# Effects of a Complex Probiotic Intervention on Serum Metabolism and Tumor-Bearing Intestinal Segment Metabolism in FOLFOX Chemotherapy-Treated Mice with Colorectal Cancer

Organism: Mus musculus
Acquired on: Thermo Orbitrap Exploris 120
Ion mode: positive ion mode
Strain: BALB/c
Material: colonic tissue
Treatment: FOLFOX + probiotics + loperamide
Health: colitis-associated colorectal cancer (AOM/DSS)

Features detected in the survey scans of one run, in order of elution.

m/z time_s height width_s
217.118 136 2.2e5 3
140.118 137 8.2e5 17
251.106 137 6.5e5 6
154.061 137 5.0e5 3
399.321 137 3.9e5 3
401.337 137 3.8e5 3
559.345 137 3.5e5 3
187.047 137 2.9e5 14
123.091 137 2.2e5 8
87.092 138 3.3e5 12
285.121 138 2.9e5 3
114.102 138 2.5e5 3
140.002 138 2.6e6 5
70.065 138 1.2e6 4
112.087 138 1.1e6 3
126.066 138 8.9e5 4
222.097 138 8.8e5 8
118.122 138 4.5e5 3
74.071 138 4.5e5 3
186.076 138 4.4e5 7
170.129 138 3.9e5 6
449.207 138 3.4e5 4
409.306 138 3.0e5 3
162.058 138 2.7e5 3
204.086 139 1.5e6 8
160.075 139 6.6e5 3
280.102 139 4.2e5 7
260.053 140 3.0e6 6
182.027 140 2.2e6 3
280.154 140 8.6e5 3
196.097 140 3.7e5 4
339.373 140 3.0e5 5
139.098 140 3.0e5 6
323.040 140 2.6e5 7
211.039 140 2.3e5 3
176.029 140 2.3e5 3
328.223 140 1.4e6 5
570.283 140 9.7e5 3
329.057 140 4.5e5 5
334.179 140 4.3e5 3
332.243 140 4.1e5 3
176.082 140 4.0e5 9
304.087 140 3.9e5 5
320.065 140 3.3e5 4
155.118 140 3.2e5 32
302.084 140 2.8e5 8
399.260 140 2.7e5 4
318.059 140 2.5e5 7
194.129 140 2.3e5 4
348.053 140 2.2e5 5
233.149 141 2.8e6 5
546.282 141 1.1e6 3
268.152 141 6.8e5 3
465.169 141 5.9e5 3
162.112 141 5.8e5 3
185.092 141 5.6e5 5
345.031 141 4.4e5 5
251.136 141 4.4e5 6
85.028 141 3.3e5 3
375.322 141 3.3e5 3
207.113 141 2.8e5 20
284.126 141 2.6e5 3
210.076 141 2.6e5 13
85.030 141 2.3e5 3
217.166 142 2.2e6 3
524.298 142 2.1e6 3
621.303 142 1.7e6 3
238.093 142 1.6e6 4
638.330 142 1.6e6 3
361.274 142 1.1e6 3
643.286 142 8.7e5 3
276.049 142 7.2e5 3
580.361 142 6.8e5 3
184.073 142 6.5e5 7
311.119 142 6.4e5 3
603.293 142 6.3e5 3
659.259 142 4.7e5 3
364.186 142 4.6e5 3
401.287 142 4.6e5 3
330.275 142 4.3e5 4
159.055 142 4.1e5 7
289.137 142 3.7e5 3
187.096 142 3.4e5 4
327.093 142 3.2e5 3
263.175 142 3.2e5 8
259.068 142 3.1e5 11
420.274 142 3.0e5 3
291.145 142 2.4e5 3
308.197 142 2.2e5 3
146.117 142 2.4e6 3
260.075 142 8.2e5 4
326.146 142 5.6e5 4
224.113 142 5.5e5 5
318.227 142 5.0e5 4
151.086 142 4.2e5 13
522.283 142 4.1e5 3
204.123 142 3.7e5 5
298.097 143 6.2e5 24
160.097 143 5.1e5 3
495.297 143 4.5e5 4
246.134 143 4.0e5 21
262.119 143 3.5e5 3
574.314 143 2.7e5 3
156.102 143 2.5e5 20
142.086 143 2.5e5 22
84.081 144 1.9e6 20
190.097 144 1.6e6 5
227.139 144 1.2e6 5
173.071 144 1.1e6 5
128.082 144 8.1e5 22
247.111 144 6.6e5 4
552.330 144 4.6e5 3
164.074 144 3.8e5 3
261.144 144 3.1e5 3
419.290 144 3.1e5 3
199.144 144 2.6e5 18
304.212 144 2.8e6 3
266.139 144 1.2e6 3
302.150 144 5.9e5 6
346.212 144 3.6e5 3
122.071 144 2.6e5 16
597.303 144 2.3e5 3
187.108 144 2.2e5 4
548.296 145 2.3e6 3
564.270 145 1.2e6 3
259.101 145 4.7e5 3
251.106 145 4.1e5 4
586.252 145 3.8e5 3
170.129 145 3.2e5 13
223.094 145 3.1e5 7
275.075 145 2.7e5 3
353.122 145 2.4e5 7
156.113 145 2.4e5 10
256.140 146 2.2e6 7
524.298 146 1.9e6 3
100.076 146 4.3e5 18
520.244 146 4.0e5 3
94.065 146 5.2e5 5
104.992 146 3.7e5 16
180.978 146 2.6e5 7
161.103 146 2.4e5 13
205.104 147 2.7e6 3
170.081 147 2.3e6 5
72.081 147 8.5e5 9
133.072 147 8.0e5 3
145.072 147 7.4e5 3
97.076 147 6.3e5 34
498.283 147 5.7e5 3
302.218 147 5.3e5 6
118.122 147 4.2e5 4
225.085 147 4.2e5 5
493.281 147 4.0e5 4
90.055 147 4.0e5 34
156.149 147 2.9e5 17
188.128 147 2.6e5 4
113.107 147 2.5e5 11
241.058 147 2.5e5 3
583.324 148 2.8e6 3
188.176 148 1.8e6 20
601.335 148 1.6e6 3
623.317 148 1.2e6 3
90.091 148 1.1e6 5
146.165 148 1.1e6 13
152.070 148 9.1e5 7
205.061 148 7.1e5 14
639.290 148 5.9e5 3
228.083 148 5.6e5 3
144.113 148 4.5e5 13
185.128 148 4.2e5 19
144.081 148 3.6e5 5
128.095 148 3.6e5 7
199.108 148 2.8e5 9
418.259 148 2.4e5 4
323.132 148 2.3e5 5
171.113 148 2.2e5 17
244.154 149 2.8e6 3
302.196 149 1.3e6 4
210.050 149 9.9e5 4
316.259 149 8.9e5 4
283.129 149 6.5e5 3
581.308 149 6.5e5 3
256.097 149 5.3e5 4
226.024 149 5.0e5 3
111.016 149 5.0e5 9
116.070 149 4.6e5 35
211.108 149 4.2e5 6
173.165 149 4.2e5 3
289.103 149 4.0e5 3
270.059 149 3.7e5 3
220.108 149 3.6e5 22
134.032 149 3.6e5 15
286.089 149 3.5e5 7
399.260 149 3.0e5 6
301.150 149 3.0e5 3
314.181 149 2.3e5 3
372.213 149 2.2e5 9
369.112 149 1.5e6 3
103.054 149 1.4e6 4
149.060 149 1.1e6 3
248.077 149 1.1e6 4
